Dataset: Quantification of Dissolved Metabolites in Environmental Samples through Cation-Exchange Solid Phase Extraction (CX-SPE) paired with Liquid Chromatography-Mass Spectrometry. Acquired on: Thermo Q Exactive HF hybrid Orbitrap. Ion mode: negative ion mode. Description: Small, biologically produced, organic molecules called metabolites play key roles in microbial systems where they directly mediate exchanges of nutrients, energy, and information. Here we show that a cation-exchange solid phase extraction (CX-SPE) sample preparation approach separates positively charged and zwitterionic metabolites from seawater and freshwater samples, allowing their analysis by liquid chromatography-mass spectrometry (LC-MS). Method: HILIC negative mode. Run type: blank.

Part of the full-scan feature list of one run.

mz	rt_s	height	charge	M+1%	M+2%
92.032	36	8.3e4	-	-	-
61.027	36	7.7e4	-	-	-
94.004	36	7.2e4	-	-	-
227.057	36	5.4e4	-	-	-
96.044	36	4.2e4	-	-	-
113.023	36	3.8e4	-	-	-
116.933	37	2.0e5	-	-	-
158.035	37	4.7e4	-	-	-
176.046	37	4.2e4	-	-	-
182.047	37	3.7e4	-	-	-
90.009	38	2.7e5	-	-	-
144.056	38	2.5e5	-	-	-
184.062	38	1.6e5	-	-	-
173.046	38	1.5e5	-	-	-
119.024	38	1.3e5	-	-	-
160.051	38	1.2e5	-	-	-
107.037	38	1.1e5	-	-	-
183.067	38	1.0e5	-	-	-
228.089	38	8.6e4	-	-	-
142.040	38	8.3e4	-	-	-
169.052	38	7.8e4	-	-	-
155.035	38	6.8e4	-	-	-
218.105	38	6.0e4	-	-	-
200.057	38	5.9e4	-	-	-
205.073	38	5.7e4	-	-	-
199.062	38	5.7e4	-	-	-
189.089	38	4.5e4	-	-	-
181.052	38	4.2e4	-	-	-
131.061	38	4.1e4	-	-	-
172.051	38	4.0e4	-	-	-
172.070	38	3.9e4	-	-	-
135.067	39	2.8e5	-	-	-
146.072	39	2.7e5	-	-	-
108.056	39	2.5e5	-	-	-
173.083	39	2.5e5	-	-	-
116.024	39	2.5e5	-	-	-
198.078	39	2.5e5	-	-	-
172.062	39	2.1e5	-	-	-
190.073	39	1.8e5	-	-	-
162.078	39	1.8e5	-	-	-
200.094	39	1.8e5	-	-	-
119.060	39	1.5e5	-	-	-
114.019	39	1.4e5	-	-	-
84.019	39	1.2e5	-	-	-
156.056	39	1.2e5	-	-	-
230.105	39	8.5e4	-	-	-
135.030	39	8.4e4	-	-	-
203.093	39	7.8e4	-	-	-
241.085	39	7.7e4	-	-	-
179.057	39	7.6e4	-	-	-
84.027	39	7.4e4	-	-	-
138.030	39	7.3e4	-	-	-
211.074	39	7.2e4	-	-	-
176.094	39	6.2e4	-	-	-
251.105	39	5.9e4	-	-	-
126.030	39	5.0e4	-	-	-
255.100	39	5.0e4	-	-	-
112.051	39	4.8e4	-	-	-
147.056	39	4.8e4	-	-	-
158.054	39	4.5e4	-	-	-
93.017	39	3.9e4	-	-	-
166.957	40	9.0e4	-	-	-
101.035	40	6.1e4	-	-	-
207.050	40	4.3e4	-	-	-
119.048	40	3.8e4	-	-	-
228.205	40	3.7e4	-	-	-
61.003	41	1.4e5	-	-	-
215.010	42	3.6e4	-	-	-
143.107	43	2.1e5	-	-	-
139.975	44	4.4e4	-	-	-
393.010	45	4.5e4	-	-	-
116.959	45	4.0e4	-	-	-
169.833	45	3.6e4	-	-	-
238.128	45	7.4e4	-	-	-
227.299	45	4.7e4	-	-	-
382.207	45	4.4e4	-	-	-
386.183	45	4.1e4	-	-	-
183.004	45	3.7e4	-	-	-
173.957	46	3.8e4	-	-	-
215.105	47	4.9e4	-	-	-
66.009	48	2.5e5	-	-	-
108.019	48	1.6e5	-	-	-
69.008	48	1.3e5	-	-	-
152.046	48	9.0e4	-	-	-
115.014	48	4.4e4	-	-	-
269.249	48	4.1e4	-	-	-
214.109	48	3.7e4	-	-	-
219.175	48	3.6e4	-	-	-
180.077	49	4.8e4	-	-	-
229.084	49	4.0e4	-	-	-
255.100	51	4.7e4	-	-	-
264.006	51	3.7e4	-	-	-
61.027	52	5.2e4	-	-	-
227.294	52	4.0e4	-	-	-
61.004	53	5.3e4	-	-	-
154.061	53	4.0e4	-	-	-
241.085	53	3.8e4	-	-	-
61.001	54	2.6e5	-	-	-
93.008	54	2.1e5	-	-	-
215.068	54	4.3e4	-	-	-
97.003	54	3.9e4	-	-	-
159.030	54	3.9e4	-	-	-
227.289	55	4.9e4	-	-	-
254.104	56	4.2e4	-	-	-
257.116	56	3.8e4	-	-	-
124.001	56	3.8e4	-	-	-
243.100	58	7.6e4	-	-	-
178.062	58	4.4e4	-	-	-
145.983	59	3.6e4	-	-	-
119.946	59	3.6e4	-	-	-
225.077	60	4.1e4	-	-	-
205.073	60	3.7e4	-	-	-
108.044	60	3.6e4	-	-	-
113.023	62	3.8e4	-	-	-
65.997	62	2.8e5	-	-	-
108.056	62	2.2e5	-	-	-
134.071	62	2.0e5	-	-	-
149.046	62	1.9e5	-	-	-
108.019	62	1.6e5	-	-	-
119.060	62	1.5e5	-	-	-
160.051	62	1.2e5	-	-	-
216.089	62	1.1e5	-	-	-
190.073	62	1.1e5	-	-	-
165.077	62	1.1e5	-	-	-
94.040	62	9.5e4	-	-	-
199.073	62	8.5e4	-	-	-
133.059	62	8.2e4	-	-	-
158.035	62	5.7e4	-	-	-
237.090	62	5.6e4	-	-	-
179.093	62	5.4e4	-	-	-
146.046	62	5.0e4	-	-	-
223.074	62	4.8e4	-	-	-
126.030	62	4.5e4	-	-	-
132.019	62	3.7e4	-	-	-
93.045	63	4.3e4	-	-	-
248.080	64	4.3e4	-	-	-
61.027	65	6.4e4	-	-	-
143.070	65	5.5e4	-	-	-
227.277	65	5.0e4	-	-	-
183.004	65	3.6e4	-	-	-
127.039	65	3.6e4	-	-	-
173.957	65	3.5e4	-	-	-
337.331	66	7.7e4	-	-	-
168.030	66	4.0e4	-	-	-
99.008	67	4.7e4	-	-	-
160.070	67	4.1e4	-	-	-
187.081	67	3.9e4	-	-	-
111.044	67	3.8e4	-	-	-
170.101	68	4.3e4	-	-	-
265.157	68	4.2e4	-	-	-
257.240	68	4.1e4	-	-	-
139.975	68	4.1e4	-	-	-
115.006	68	3.7e4	-	-	-
227.057	69	3.9e4	-	-	-
214.081	71	2.2e5	-	-	-
382.207	71	3.6e4	-	-	-
227.270	72	4.7e4	-	-	-
61.004	73	7.6e4	-	-	-
421.169	73	4.9e4	-	-	-
198.954	73	4.7e4	-	-	-
88.987	73	4.1e4	-	-	-
178.073	74	3.5e4	-	-	-
386.182	75	3.8e4	-	-	-
116.958	75	3.7e4	-	-	-
191.093	76	9.0e4	-	-	-
230.105	76	7.6e4	-	-	-
205.073	76	6.0e4	-	-	-
182.047	76	5.3e4	-	-	-
189.089	76	5.3e4	-	-	-
94.004	76	4.8e4	-	-	-
257.240	76	4.1e4	-	-	-
251.105	76	3.9e4	-	-	-
154.061	76	3.9e4	-	-	-
96.044	76	3.7e4	-	-	-
144.056	77	2.1e5	-	-	-
420.171	77	4.7e4	-	-	-
243.088	77	4.5e4	-	-	-
134.046	77	3.9e4	-	-	-
173.957	78	3.5e4	-	-	-
61.009	79	3.9e4	-	-	-
136.862	79	3.8e4	-	-	-
215.010	79	3.6e4	-	-	-
311.169	80	2.1e5	-	-	-
265.148	80	8.4e4	-	-	-
258.922	80	3.6e4	-	-	-
297.153	81	9.9e4	-	-	-
334.181	81	4.1e4	-	-	-
90.009	82	2.8e5	-	-	-
135.067	82	2.5e5	-	-	-
138.066	82	2.4e5	-	-	-
175.062	82	2.4e5	-	-	-
123.067	82	2.3e5	-	-	-
172.062	82	2.2e5	-	-	-
65.997	82	2.2e5	-	-	-
93.008	82	1.8e5	-	-	-
121.040	82	1.6e5	-	-	-
149.046	82	1.6e5	-	-	-
216.089	82	1.3e5	-	-	-
173.046	82	1.2e5	-	-	-
119.060	82	1.2e5	-	-	-
125.035	82	1.1e5	-	-	-
237.089	82	8.5e4	-	-	-
243.100	82	7.6e4	-	-	-
147.030	82	7.2e4	-	-	-
218.105	82	7.1e4	-	-	-
95.060	82	6.9e4	-	-	-
117.045	82	5.4e4	-	-	-
170.046	82	5.1e4	-	-	-
164.065	82	5.0e4	-	-	-
227.265	82	5.0e4	-	-	-
229.084	82	4.7e4	-	-	-
93.028	82	4.6e4	-	-	-
103.029	82	4.3e4	-	-	-
240.089	82	4.0e4	-	-	-
217.084	82	3.7e4	-	-	-
137.071	82	3.7e4	-	-	-
108.056	83	2.2e5	-	-	-
162.067	83	2.1e5	-	-	-
198.078	83	2.0e5	-	-	-
173.083	83	1.9e5	-	-	-
162.078	83	1.8e5	-	-	-
108.019	83	1.8e5	-	-	-
89.013	83	1.7e5	-	-	-
76.987	83	1.7e5	-	-	-
69.008	83	1.5e5	-	-	-
161.083	83	1.5e5	-	-	-
160.062	83	1.2e5	-	-	-
165.040	83	1.2e5	-	-	-
253.083	83	1.2e5	-	-	-
148.062	83	9.4e4	-	-	-
227.105	83	7.5e4	-	-	-
199.073	83	7.2e4	-	-	-
298.130	83	5.5e4	-	-	-
252.100	83	5.1e4	-	-	-
197.083	83	4.8e4	-	-	-
178.062	83	4.3e4	-	-	-
223.074	83	4.3e4	-	-	-
180.077	83	4.2e4	-	-	-
125.071	83	3.9e4	-	-	-
209.085	84	7.9e4	-	-	-
241.218	84	6.5e4	-	-	-
61.017	84	5.5e4	-	-	-
326.188	84	4.4e4	-	-	-
252.088	85	1.7e5	-	-	-
251.096	85	9.7e4	-	-	-
236.093	85	5.9e4	-	-	-
239.129	86	1.3e5	-	-	-
168.989	86	6.1e4	-	-	-
298.072	86	4.0e4	-	-	-
224.056	87	2.8e5	-	-	-
326.086	87	2.7e5	1	23	-
227.202	87	2.4e5	1	16	-
293.176	87	2.1e5	1	25	-
227.990	87	1.9e5	-	-	-
209.154	87	1.2e5	-	-	-
195.139	87	6.5e4	-	-	-
207.139	87	6.0e4	-	-	-
231.160	87	5.6e4	-	-	-
225.052	87	5.2e4	-	-	-
170.082	87	5.1e4	-	-	-
167.836	87	4.9e4	-	-	-
197.154	87	4.9e4	-	-	-
248.080	87	4.2e4	-	-	-
288.019	87	3.9e4	-	-	-
273.077	87	3.6e4	-	-	-
169.061	88	7.7e4	-	-	-
269.140	88	6.5e4	-	-	-
221.155	88	6.1e4	-	-	-
236.105	88	3.6e4	-	-	-
211.036	89	2.6e5	-	-	-
224.093	89	2.3e5	-	-	-
249.150	89	7.0e4	-	-	-
245.118	89	6.6e4	-	-	-
247.061	89	6.0e4	-	-	-
258.044	89	5.7e4	-	-	-
233.020	89	5.0e4	-	-	-
193.087	89	4.3e4	-	-	-
315.125	89	4.2e4	-	-	-
254.104	89	3.7e4	-	-	-
187.133	90	2.8e5	-	-	-
253.145	90	1.6e5	-	-	-
278.119	90	1.4e5	-	-	-
315.070	90	9.1e4	-	-	-
231.102	90	7.9e4	-	-	-
208.934	90	7.4e4	-	-	-
267.103	90	7.2e4	-	-	-
213.186	90	6.2e4	-	-	-
312.172	90	5.4e4	-	-	-
113.060	90	4.7e4	-	-	-
229.018	90	4.6e4	-	-	-
166.014	90	4.4e4	-	-	-
317.140	90	4.3e4	-	-	-
283.098	90	3.6e4	-	-	-
61.003	91	6.2e4	-	-	-
271.098	91	6.2e4	-	-	-
277.145	91	4.4e4	-	-	-
181.053	91	4.3e4	-	-	-
279.034	92	9.7e4	-	-	-
239.060	92	9.5e4	-	-	-
217.144	92	6.9e4	-	-	-
219.066	92	6.1e4	-	-	-
299.129	92	5.6e4	-	-	-
281.082	92	5.2e4	-	-	-
210.023	93	1.9e5	-	-	-
61.017	93	1.0e5	-	-	-
279.103	93	5.9e4	-	-	-
194.046	93	1.4e5	-	-	-
209.097	93	1.1e5	-	-	-
162.982	93	1.1e5	-	-	-
301.054	93	9.4e4	-	-	-
184.109	93	8.2e4	-	-	-
273.114	93	5.9e4	-	-	-
119.034	93	5.1e4	-	-	-
91.039	93	4.3e4	-	-	-
189.078	94	2.5e5	-	-	-
160.051	94	1.7e5	-	-	-
308.027	94	1.5e5	-	-	-
206.163	94	1.3e5	-	-	-
164.082	94	1.2e5	-	-	-
135.030	94	1.1e5	-	-	-
158.046	94	1.1e5	-	-	-
191.094	94	1.1e5	-	-	-
133.059	94	1.1e5	-	-	-
109.051	94	1.0e5	-	-	-
61.027	94	9.3e4	-	-	-
94.040	94	6.6e4	-	-	-
137.046	94	6.4e4	-	-	-
112.039	94	5.3e4	-	-	-
182.046	94	5.3e4	-	-	-
172.070	94	5.1e4	-	-	-
116.933	95	2.3e5	-	-	-
197.020	95	1.9e5	-	-	-
61.998	95	1.2e5	-	-	-
215.082	95	1.0e5	-	-	-
193.050	95	1.0e5	-	-	-
136.991	95	6.4e4	-	-	-
119.024	96	1.4e5	-	-	-
267.067	96	1.4e5	-	-	-
142.040	96	1.1e5	-	-	-
243.102	96	1.0e5	-	-	-
183.138	96	9.3e4	-	-	-
258.008	96	8.8e4	-	-	-
63.961	96	8.5e4	-	-	-
191.107	96	8.4e4	-	-	-
378.146	96	7.2e4	-	-	-
283.639	97	2.7e5	-	-	-
221.082	97	2.4e5	-	-	-
269.082	97	2.3e5	-	-	-
211.277	97	2.2e5	-	-	-
212.877	97	2.2e5	-	-	-
287.039	97	1.8e5	-	-	-
165.055	97	1.6e5	-	-	-
167.037	97	1.4e5	-	-	-
235.122	97	1.3e5	-	-	-
135.035	97	1.3e5	-	-	-
211.067	97	9.8e4	-	-	-
146.097	97	9.2e4	-	-	-
229.063	97	8.5e4	-	-	-
114.933	97	7.0e4	-	-	-
148.112	98	2.3e5	-	-	-
243.978	98	2.2e5	-	-	-
116.024	98	2.0e5	-	-	-
283.629	98	1.9e5	-	-	-
199.134	98	1.2e5	-	-	-
339.200	98	1.2e5	-	-	-
202.050	98	1.2e5	-	-	-
89.023	98	1.1e5	-	-	-
129.988	98	1.1e5	-	-	-
91.980	98	7.2e4	-	-	-
159.102	99	2.5e5	-	-	-
227.002	99	1.9e5	-	-	-
225.089	99	1.6e5	-	-	-
227.252	99	1.3e5	-	-	-
253.051	99	1.3e5	-	-	-
227.129	99	1.2e5	-	-	-
226.010	99	1.0e5	-	-	-
169.123	100	1.7e5	-	-	-
138.019	100	1.5e5	-	-	-
122.024	100	9.8e4	-	-	-
230.031	100	9.3e4	-	-	-
149.097	100	6.2e4	-	-	-
111.008	100	4.3e4	-	-	-
230.013	101	2.2e5	-	-	-
149.009	101	1.7e5	-	-	-
239.140	101	1.3e5	-	-	-
139.050	101	7.9e4	-	-	-
162.067	102	2.7e5	-	-	-
135.067	102	2.7e5	-	-	-
123.067	102	2.4e5	-	-	-
162.078	102	2.3e5	-	-	-
67.029	102	2.1e5	-	-	-
184.062	102	2.0e5	-	-	-
190.073	102	2.0e5	-	-	-
89.013	102	2.0e5	-	-	-
202.073	102	1.9e5	-	-	-
161.083	102	1.8e5	-	-	-
160.062	102	1.8e5	-	-	-
146.035	102	1.7e5	-	-	-
188.093	102	1.5e5	-	-	-
183.067	102	1.5e5	-	-	-
